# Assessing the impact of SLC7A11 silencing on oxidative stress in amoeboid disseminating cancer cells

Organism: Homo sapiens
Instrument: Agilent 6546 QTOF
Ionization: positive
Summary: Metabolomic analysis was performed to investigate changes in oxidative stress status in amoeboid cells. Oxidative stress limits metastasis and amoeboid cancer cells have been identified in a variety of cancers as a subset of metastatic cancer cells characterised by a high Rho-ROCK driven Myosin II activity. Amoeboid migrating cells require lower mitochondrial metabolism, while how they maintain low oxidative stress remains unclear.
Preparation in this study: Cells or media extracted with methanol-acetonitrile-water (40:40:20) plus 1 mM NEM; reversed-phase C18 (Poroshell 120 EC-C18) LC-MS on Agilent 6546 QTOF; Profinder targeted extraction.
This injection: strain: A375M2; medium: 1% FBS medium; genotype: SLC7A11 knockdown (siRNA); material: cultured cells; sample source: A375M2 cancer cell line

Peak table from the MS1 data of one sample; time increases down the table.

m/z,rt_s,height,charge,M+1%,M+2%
1294.218,717,1.2e4,-,-,-
1054.546,717,1.2e4,-,-,-
1054.173,717,1.1e4,-,-,-
1054.237,717,1.1e4,-,-,-
1123.581,717,1.1e4,-,-,-
1124.642,717,1.1e4,-,-,-
1201.557,717,1.1e4,2,93,-
988.583,717,1.1e4,-,-,-
1295.832,717,1.0e4,-,-,-
1294.449,717,1.0e4,-,-,-
1204.910,717,1.0e4,-,-,-
1293.983,717,9.5e3,-,-,-
1295.910,717,9.4e3,-,-,-
1062.735,717,9.1e3,-,-,-
1050.740,717,9.1e3,-,-,-
1054.614,717,9.0e3,-,-,-
1400.143,717,8.9e3,-,-,-
1063.920,717,8.9e3,-,-,-
1294.054,717,8.6e3,-,-,-
1202.273,717,8.3e3,-,-,-
1125.055,717,8.0e3,-,-,-
1136.254,717,7.8e3,-,-,-
1292.836,717,7.7e3,-,-,-
1065.610,717,7.7e3,-,-,-
1052.114,717,7.3e3,-,-,-
1297.600,717,7.3e3,-,-,-
1065.421,717,7.3e3,-,-,-
1133.455,717,7.2e3,-,-,-
1124.928,717,7.1e3,-,-,-
1064.298,717,7.0e3,-,-,-
1067.670,717,7.0e3,-,-,-
1215.765,717,6.9e3,-,-,-
1206.628,717,6.6e3,-,-,-
1120.589,718,2.0e4,1,75,43
1120.190,718,1.9e4,3,122,-
1200.208,718,1.8e4,-,-,-
1050.179,718,1.7e4,-,-,-
1120.059,718,1.5e4,3,150,-
1203.287,718,1.1e4,3,132,-
1124.322,718,9.7e3,-,-,-
1122.003,718,9.7e3,-,-,-
1214.413,718,9.1e3,-,-,-
990.106,718,9.0e3,-,-,-
1204.695,718,7.8e3,-,-,-
1133.718,718,7.7e3,-,-,-
1053.161,718,7.4e3,-,-,-
1214.475,718,7.0e3,-,-,-
992.577,718,6.7e3,-,-,-
1051.803,719,1.9e4,1,65,-
1124.793,719,8.2e3,-,-,-
1200.541,719,8.0e3,-,-,-
1292.743,719,7.8e3,-,-,-
1210.693,719,7.6e3,-,-,-
1132.054,719,7.2e3,-,-,-
244.154,720,2.1e4,-,-,-
434.840,721,9.0e3,-,-,-
610.801,721,6.1e3,-,-,-
140.948,721,6.0e3,-,-,-
196.915,722,8.0e3,-,-,-
880.070,722,6.9e3,-,-,-
969.593,722,6.4e3,-,-,-
279.117,723,9.2e3,-,-,-
1099.841,723,5.1e3,-,-,-
335.096,724,8.1e3,-,-,-
372.149,725,1.9e4,-,-,-
120.079,725,9.0e3,-,-,-
103.053,725,8.3e3,-,-,-
104.048,725,7.8e3,-,-,-
202.922,725,5.7e3,-,-,-
331.205,733,1.9e4,-,-,-
922.005,733,5.3e3,-,-,-
1104.357,736,5.9e3,-,-,-
218.887,736,5.0e3,-,-,-
954.970,736,4.7e3,-,-,-
1016.490,737,4.8e3,-,-,-
934.833,738,9.3e3,-,-,-
1014.406,738,7.1e3,-,-,-
1012.831,739,6.1e3,-,-,-
416.138,739,5.8e3,-,-,-
916.374,740,9.9e3,-,-,-
1012.737,740,7.7e3,-,-,-
916.674,740,7.6e3,-,-,-
982.308,740,7.6e3,-,-,-
1083.086,740,7.3e3,-,-,-
117.930,740,6.8e3,-,-,-
936.374,740,5.9e3,-,-,-
934.758,740,5.3e3,-,-,-
992.656,741,1.4e4,-,-,-
992.572,741,1.3e4,-,-,-
992.824,741,1.1e4,-,-,-
916.532,741,1.0e4,-,-,-
992.981,741,1.0e4,-,-,-
916.304,741,9.0e3,-,-,-
342.344,741,8.0e3,-,-,-
993.068,741,6.4e3,-,-,-
1214.982,741,6.1e3,-,-,-
456.822,741,6.0e3,-,-,-
1014.247,741,5.7e3,-,-,-
377.214,742,2.2e4,-,-,-
916.612,742,1.1e4,-,-,-
916.452,742,1.1e4,-,-,-
916.692,742,8.1e3,-,-,-
1084.799,742,7.6e3,-,-,-
1082.987,742,7.3e3,-,-,-
868.064,742,7.2e3,-,-,-
918.218,742,7.1e3,-,-,-
934.607,742,6.7e3,-,-,-
1104.535,742,6.3e3,-,-,-
918.146,742,6.1e3,-,-,-
1022.651,742,6.0e3,-,-,-
1083.071,743,1.4e4,-,-,-
992.904,743,1.1e4,-,-,-
992.995,743,8.0e3,-,-,-
916.841,743,6.9e3,-,-,-
996.232,743,5.7e3,-,-,-
992.741,744,9.0e3,-,-,-
1012.573,744,7.7e3,-,-,-
588.821,744,5.5e3,-,-,-
460.285,746,2.1e4,-,-,-
482.266,746,1.6e4,-,-,-
1157.804,747,1.3e4,3,114,-
945.752,747,1.2e4,-,-,-
1043.728,747,1.1e4,2,99,-
1160.698,747,9.7e3,-,-,-
1027.138,747,9.2e3,-,-,-
1057.822,747,7.4e3,-,-,-
1136.926,747,7.4e3,-,-,-
1029.032,747,7.2e3,-,-,-
1057.726,747,7.1e3,-,-,-
1182.470,747,6.6e3,-,-,-
1460.185,748,2.3e4,-,-,-
1299.657,748,2.2e4,2,106,-
931.757,748,2.1e4,-,-,-
931.667,748,2.0e4,-,-,-
1459.897,748,1.9e4,1,73,-
1280.409,748,1.9e4,2,80,-
1138.697,748,1.9e4,-,-,-
931.575,748,1.7e4,-,-,-
1022.131,748,1.7e4,1,93,-
1140.915,748,1.5e4,-,-,-
1278.436,748,1.4e4,-,-,-
1140.142,748,1.4e4,3,106,-
1155.250,748,1.4e4,3,180,-
322.176,748,1.4e4,-,-,-
1042.329,748,1.4e4,-,-,-
945.848,748,1.3e4,-,-,-
1304.529,748,1.3e4,1,71,-
930.127,748,1.2e4,-,-,-
1026.222,748,1.2e4,2,122,-
1302.527,748,1.2e4,-,-,-
1025.237,748,1.2e4,1,59,78
1160.028,748,1.2e4,3,122,-
1281.049,748,1.2e4,-,-,-
1026.325,748,1.2e4,2,136,-
945.481,748,1.1e4,-,-,-
1160.474,748,1.1e4,-,-,-
1463.464,748,1.1e4,-,-,-
1283.160,748,1.1e4,2,99,-
1046.121,748,1.1e4,-,-,-
1046.021,748,1.0e4,2,73,-
933.301,748,9.9e3,-,-,-
1024.319,748,9.8e3,-,-,-
1043.933,748,9.7e3,2,116,-
949.024,748,9.6e3,-,-,-
1044.623,748,9.5e3,-,-,-
1303.031,748,9.3e3,-,-,-
1040.627,748,9.0e3,-,-,-
933.119,748,8.8e3,-,-,-
933.663,748,8.8e3,-,-,-
852.616,748,8.6e3,-,-,-
1028.630,748,8.6e3,-,-,-
933.481,748,8.4e3,-,-,-
1162.688,748,8.4e3,-,-,-
1463.754,748,8.3e3,-,-,-
1491.022,748,8.0e3,-,-,-
1459.758,748,8.0e3,-,-,-
1157.702,748,7.9e3,3,217,-
1159.464,748,7.5e3,3,214,-
1061.517,748,7.1e3,-,-,-
1184.127,748,6.9e3,-,-,-
1324.646,748,6.9e3,-,-,-
1460.043,749,2.3e4,-,-,-
1155.807,749,2.1e4,-,-,-
1277.412,749,2.0e4,1,120,-
1280.659,749,2.0e4,-,-,-
1040.128,749,1.9e4,-,-,-
1023.033,749,1.9e4,-,-,-
176.141,749,1.9e4,-,-,-
931.481,749,1.9e4,-,-,-
1280.535,749,1.8e4,-,-,-
1025.131,749,1.8e4,-,-,-
1138.812,749,1.7e4,-,-,-
931.847,749,1.7e4,-,-,-
350.167,749,1.7e4,-,-,-
1042.431,749,1.7e4,-,-,-
1460.346,749,1.6e4,-,-,-
1485.471,749,1.6e4,-,-,-
1159.581,749,1.6e4,1,67,-
945.577,749,1.6e4,-,-,-
852.196,749,1.6e4,2,58,-
